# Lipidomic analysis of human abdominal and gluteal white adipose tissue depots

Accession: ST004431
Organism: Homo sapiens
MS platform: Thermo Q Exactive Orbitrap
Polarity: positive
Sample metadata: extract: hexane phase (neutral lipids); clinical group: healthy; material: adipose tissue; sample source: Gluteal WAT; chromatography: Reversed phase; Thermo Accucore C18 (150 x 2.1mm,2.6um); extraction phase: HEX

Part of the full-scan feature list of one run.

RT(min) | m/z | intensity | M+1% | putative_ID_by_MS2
18.98 | 868.7406 | 2.6e7 | 64 | TG 52:6, C55H94O6 [M+NH4]+
18.98 | 811.6812 | 9.0e6 | 53 | C50H92O6 [M+Na]+
18.98 | 925.7260 | 4.6e6 | 49 |
19.02 | 832.7411 | 2.7e8 | 57 | TG 49:3, C52H94O6 [M+NH4]+
19.02 | 780.7098 | 1.4e8 | 52 | TG 45:1, C48H90O6 [M+NH4]+
19.02 | 785.6642 | 7.6e6 | 55 | C48H90NaO6+
19.06 | 837.6958 | 1.4e7 | 54 |
19.06 | 912.7635 | 2.1e6 | 83 |
19.06 | 853.6687 | 1.9e6 | 63 | C52H94KO6+
19.11 | 884.7717 | 7.5e7 | 64 |
19.11 | 863.7117 | 7.7e6 | 59 | C54H96O6 [M+Na]+
19.11 | 903.7344 | 6.5e6 | 28 |
19.11 | 917.7028 | 4.6e6 | 69 |
19.11 | 889.7278 | 4.2e6 | 62 |
19.11 | 804.7804 | 2.2e6 | 57 |
19.15 | 858.7564 | 1.5e8 | 60 | TG 51:4, C54H96O6 [M+NH4]+
19.15 | 754.6940 | 3.5e7 | 51 | TG 43:0, C46H88O6 [M+NH4]+
19.15 | 759.6504 | 2.3e6 | - | C46H88NaO6+
19.19 | 948.8026 | 6.9e7 | 67 |
19.19 | 927.7421 | 1.2e7 | 71 | C59H100O6 [M+Na]+
19.19 | 934.7878 | 3.3e6 | 69 | TG 57:8, C60H100O6 [M+NH4]+
19.19 | 953.7561 | 3.2e6 | 69 |
19.24 | 922.7872 | 2.9e8 | 66 | TG 56:7, C59H100O6 [M+NH4]+
19.24 | 921.8295 | 1.8e6 | - |
19.28 | 851.7106 | 5.9e7 | 58 | C53H96O6 [M+Na]+
19.28 | 867.6836 | 7.8e6 | 60 |
19.28 | 919.6983 | 3.9e6 | 64 |
19.32 | 846.7568 | 2.2e9 | 59 | TG 50:3, C53H96O6 [M+NH4]+
19.32 | 575.5047 | 8.9e6 | 50 |
19.32 | 547.4736 | 8.2e6 | 39 | C35H63O4+
19.32 | 847.6509 | 3.1e6 | - |
19.37 | 603.5359 | 2.9e6 | - |
19.41 | 825.6956 | 2.4e7 | 57 | C51H94O6 [M+Na]+
19.41 | 841.6676 | 2.7e6 | 55 |
19.41 | 820.8678 | 1.6e6 | - |
19.45 | 872.7718 | 1.9e9 | 61 |
19.45 | 820.7411 | 1.6e9 | 56 | TG 48:2, C51H94O6 [M+NH4]+
19.45 | 894.6961 | 2.4e6 | - |
19.50 | 521.4579 | 7.8e6 | 39 | C33H62O5 [M+H-H2O]+
19.50 | 601.5194 | 3.5e6 | 45 | C39H70O5 [M+H-H2O]+
19.54 | 577.5211 | 2.8e6 | 50 |
19.59 | 794.7253 | 6.8e8 | 56 |
19.59 | 799.6791 | 1.0e7 | 59 |
19.59 | 549.4890 | 7.9e6 | 39 | C35H66O5 [M+H-H2O]+
19.59 | 846.8235 | 7.6e6 | 65 |
19.59 | 898.8791 | 7.3e6 | 64 |
19.59 | 573.4891 | 4.3e6 | 34 |
19.59 | 898.8603 | 4.1e6 | 68 |
19.59 | 829.7291 | 3.2e6 | - | C53H97O6+
19.59 | 847.6504 | 2.6e6 | - |
19.59 | 898.9053 | 2.5e6 | - |
19.59 | 847.6262 | 1.6e6 | - |
19.63 | 898.7867 | 1.1e9 | 62 | TG 54:5, C57H100O6 [M+NH4]+
19.63 | 903.7424 | 1.5e7 | 68 | C57H100O6 [M+Na]+
19.72 | 872.7013 | 8.9e6 | 60 |
19.72 | 873.6865 | 6.6e6 | - |
19.72 | 599.5054 | 2.9e6 | 35 |
19.72 | 855.7402 | 2.6e6 | - |
19.72 | 919.7181 | 1.7e6 | - |
19.76 | 768.7095 | 1.8e8 | 54 |
19.76 | 948.8031 | 2.5e7 | 68 |
19.76 | 910.7888 | 7.8e6 | 69 | TG 55:6, C58H100O6 [M+NH4]+
19.76 | 523.4739 | 5.4e6 | 43 | C33H64O5 [M+H-H2O]+
19.76 | 872.6578 | 3.8e6 | 57 |
19.76 | 495.4415 | 2.9e6 | - |
19.76 | 872.9110 | 2.6e6 | - |
19.81 | 873.8454 | 4.2e6 | - |
19.81 | 773.6676 | 3.7e6 | 57 |
19.85 | 877.7268 | 3.6e7 | 60 |
19.85 | 893.7022 | 4.2e6 | 60 |
19.89 | 806.7232 | 3.3e6 | 58 | TG 47:2, C50H92O6 [M+NH4]+
19.89 | 856.7529 | 2.1e6 | - |
19.89 | 945.7107 | 2.0e6 | - |
19.89 | 872.6337 | 1.8e6 | - |
19.94 | 922.7872 | 1.4e8 | 68 |
19.94 | 927.7423 | 4.4e6 | 44 |
19.98 | 782.7253 | 3.4e7 | 52 | TG 45:0, C48H92O6 [M+NH4]+
20.02 | 834.7569 | 6.0e8 | 56 | TG 49:2, C52H96O6 [M+NH4]+
20.02 | 886.7872 | 2.6e8 | 60 | TG 53:4, C56H100O6 [M+NH4]+
20.02 | 839.7115 | 1.7e7 | 55 | C52H96NaO6+
20.02 | 891.7418 | 7.9e6 | 61 |
20.02 | 780.7082 | 2.6e6 | 69 | TG 45:1, C48H90O6 [M+NH4]+
20.02 | 535.4736 | 2.0e6 | 35 |
20.07 | 855.6876 | 1.9e6 | 51 | C52H96KO6+
20.11 | 860.7723 | 7.3e8 | 58 | TG 51:3, C54H98O6 [M+NH4]+
20.11 | 950.8182 | 1.3e8 | 66 | TG 58:7, C61H104O6 [M+NH4]+
20.11 | 896.7716 | 2.7e7 | 68 | TG 54:6, C57H98O6 [M+NH4]+
20.11 | 865.7269 | 2.3e7 | 57 | C54H98O6 [M+Na]+
20.11 | 955.7741 | 4.8e6 | 52 | C61H104NaO6+
20.11 | 881.7000 | 2.8e6 | 45 |
20.11 | 861.7062 | 2.3e6 | - |
20.11 | 563.5045 | 2.1e6 | 34 | C36H68O5 [M+H-H2O]+
20.15 | 808.7411 | 3.1e8 | 56 |
20.15 | 912.8031 | 3.1e7 | 62 | TG 55:5, C58H102O6 [M+NH4]+
20.15 | 813.6960 | 1.1e7 | 56 |
20.15 | 976.8328 | 4.9e6 | 66 | TG 60:8, C63H106O6 [M+NH4]+
20.15 | 936.8031 | 4.8e6 | 72 | TG 57:7, C60H102O6 [M+NH4]+
20.15 | 391.2853 | 1.8e6 | 31 |
20.20 | 924.8029 | 6.6e8 | 63 | TG 56:6, C59H102O6 [M+NH4]+
20.20 | 929.7574 | 2.2e7 | 67 | C59H102NaO6+
20.20 | 945.7333 | 2.5e6 | 88 |
20.33 | 879.7420 | 4.3e7 | 54 |
20.33 | 874.8593 | 1.2e7 | - |
20.33 | 874.9022 | 6.8e6 | - |
20.33 | 895.7171 | 4.0e6 | 63 |
20.37 | 874.7882 | 2.9e9 | 61 |
20.37 | 575.5049 | 1.5e7 | 51 |
20.37 | 603.5366 | 5.7e6 | 48 | C39H71O4+
20.37 | 857.7632 | 3.5e6 | - |
20.42 | 884.7838 | 1.7e6 | - |
20.46 | 900.8028 | 1.8e9 | 63 |
20.46 | 905.7573 | 1.4e7 | 64 |
20.50 | 848.7727 | 1.8e9 | 58 | TG 50:2, C53H98O6 [M+NH4]+
20.50 | 854.7296 | 8.0e6 | 31 |
20.50 | 900.8775 | 6.9e6 | - |
20.50 | 900.9225 | 3.4e6 | - |
20.50 | 831.7434 | 2.3e6 | - | C53H99O6+
20.50 | 921.7269 | 1.8e6 | 53 |
20.55 | 549.4893 | 1.0e7 | 37 | C35H66O5 [M+H-H2O]+
20.55 | 848.7064 | 1.0e7 | 63 |
20.55 | 848.9051 | 2.0e6 | - |
20.63 | 577.5207 | 6.9e6 | 49 | C37H69O4+
20.63 | 601.5207 | 5.5e6 | 56 | C39H69O4+
20.68 | 874.8763 | 1.8e7 | - |
20.72 | 822.7570 | 9.4e8 | 58 | TG 48:1, C51H96O6 [M+NH4]+
20.72 | 874.8589 | 1.2e7 | 52 |
20.72 | 874.9274 | 3.3e6 | - |
20.72 | 857.7631 | 3.3e6 | - |
20.76 | 879.7419 | 2.6e7 | 58 | C55H100O6 [M+Na]+
20.76 | 827.7113 | 1.1e7 | 71 | C51H96O6 [M+Na]+
20.76 | 822.6760 | 5.5e6 | 63 |
20.76 | 822.8214 | 3.4e6 | 61 |
20.76 | 822.8612 | 2.4e6 | - |
20.85 | 849.7076 | 2.8e6 | - |
20.85 | 938.8160 | 2.7e6 | - | TG 57:6, C60H104O6 [M+NH4]+
20.85 | 901.7126 | 2.1e6 | - |
20.89 | 952.8339 | 6.0e7 | 63 | TG 58:6, C61H106O6 [M+NH4]+
20.89 | 853.7276 | 1.9e7 | 53 | C53H98O6 [M+Na]+
20.89 | 523.4735 | 8.2e6 | 35 | C33H64O5 [M+H-H2O]+
20.89 | 551.5052 | 5.2e6 | 44 |
20.89 | 856.7769 | 2.7e6 | - |
20.89 | 869.7048 | 1.8e6 | - |
20.94 | 888.8028 | 4.1e8 | 62 | TG 53:3, C56H102O6 [M+NH4]+
20.94 | 796.7411 | 3.7e8 | 55 | TG 46:0, C49H94O6 [M+NH4]+
20.94 | 886.7866 | 8.7e6 | 66 | TG 53:4, C56H100O6 [M+NH4]+
20.94 | 801.6962 | 8.0e6 | 57 | C49H94NaO6+
20.94 | 912.8015 | 4.9e6 | - | TG 55:5, C58H102O6 [M+NH4]+
20.98 | 834.7556 | 1.0e7 | 62 | TG 49:2, C52H96O6 [M+NH4]+
21.02 | 950.8182 | 8.5e6 | 73 |
21.07 | 862.7881 | 1.2e9 | 60 | TG 51:2, C54H100O6 [M+NH4]+
21.07 | 926.8184 | 3.1e8 | 65 | TG 56:5, C59H104O6 [M+NH4]+
21.07 | 914.8180 | 6.9e7 | 64 | TG 55:4, C58H104O6 [M+NH4]+
21.07 | 931.7738 | 7.2e6 | 70 | C59H104O6 [M+Na]+
21.07 | 563.5048 | 5.8e6 | 41 | C36H68O5 [M+H-H2O]+
21.07 | 806.7618 | 4.6e6 | - | C51H96O5 [M+NH4]+
21.07 | 863.8604 | 2.2e6 | - |
21.07 | 589.5205 | 2.2e6 | 40 | C38H69O4+
21.11 | 810.7566 | 7.1e7 | 55 |
21.11 | 867.7425 | 2.9e7 | 61 |
21.11 | 860.7720 | 1.7e7 | 60 | TG 51:3, C54H98O6 [M+NH4]+
21.11 | 832.7777 | 4.7e6 | 58 | C53H98O5 [M+NH4]+
21.11 | 978.8495 | 4.5e6 | 66 | TG 60:7, C63H108O6 [M+NH4]+
21.11 | 883.7165 | 2.7e6 | 67 |
21.11 | 820.7419 | 2.5e6 | 61 | TG 48:2, C51H94O6 [M+NH4]+
21.11 | 935.7292 | 2.3e6 | 58 |
21.11 | 882.7940 | 1.9e6 | - |
21.16 | 780.7453 | 4.4e6 | 49 | C49H94O5 [M+NH4]+
21.16 | 815.7120 | 2.3e6 | 72 |
21.16 | 934.8220 | 2.1e6 | 62 |
21.16 | 919.7734 | 1.8e6 | 68 |
21.20 | 893.7579 | 1.2e7 | 65 |
21.20 | 924.8018 | 7.8e6 | 74 | C59H102O6 [M+NH4]+
21.20 | 808.7395 | 6.1e6 | 55 |
21.20 | 917.8315 | 4.2e6 | - |
21.20 | 858.7917 | 2.6e6 | 52 |
21.20 | 807.7650 | 2.5e6 | - |
21.20 | 888.7121 | 2.4e6 | - |
21.20 | 391.2850 | 2.0e6 | 28 |
21.20 | 857.7025 | 1.9e6 | - |
21.24 | 836.7724 | 6.3e8 | 59 | TG 49:1, C52H98O6 [M+NH4]+
21.24 | 841.7275 | 2.0e7 | 54 | C52H98O6 [M+Na]+
21.24 | 940.8338 | 1.2e7 | 63 | TG 57:5, C60H106O6 [M+NH4]+
21.24 | 909.8142 | 3.4e6 | 43 |
21.24 | 537.4891 | 3.1e6 | 34 |
21.33 | 907.7730 | 4.6e7 | 56 |
21.33 | 923.7509 | 3.9e6 | 74 | C57H104KO6+
21.37 | 902.7270 | 2.2e7 | 58 |
21.37 | 902.7460 | 2.1e7 | 64 |
21.37 | 902.7002 | 7.3e6 | 79 |
21.37 | 902.6738 | 3.4e6 | - |
21.42 | 902.8197 | 3.3e9 | 63 | TG 54:3, C57H104O6 [M+NH4]+
21.42 | 603.5361 | 2.0e7 | 44 | C39H71O4+
21.42 | 885.7975 | 3.3e6 | 73 | C57H104O6 [M+H]+
21.42 | 883.7986 | 1.6e6 | - |
21.46 | 928.8328 | 1.1e8 | 64 | TG 56:4, C59H106O6 [M+NH4]+
21.55 | 859.7775 | 3.3e6 | 68 | C55H102O6 [M+H]+
21.59 | 876.7148 | 1.8e7 | 66 |
21.59 | 876.8931 | 1.6e7 | 72 |
21.59 | 876.8752 | 1.3e7 | 59 |
21.59 | 876.9190 | 8.0e6 | 52 |
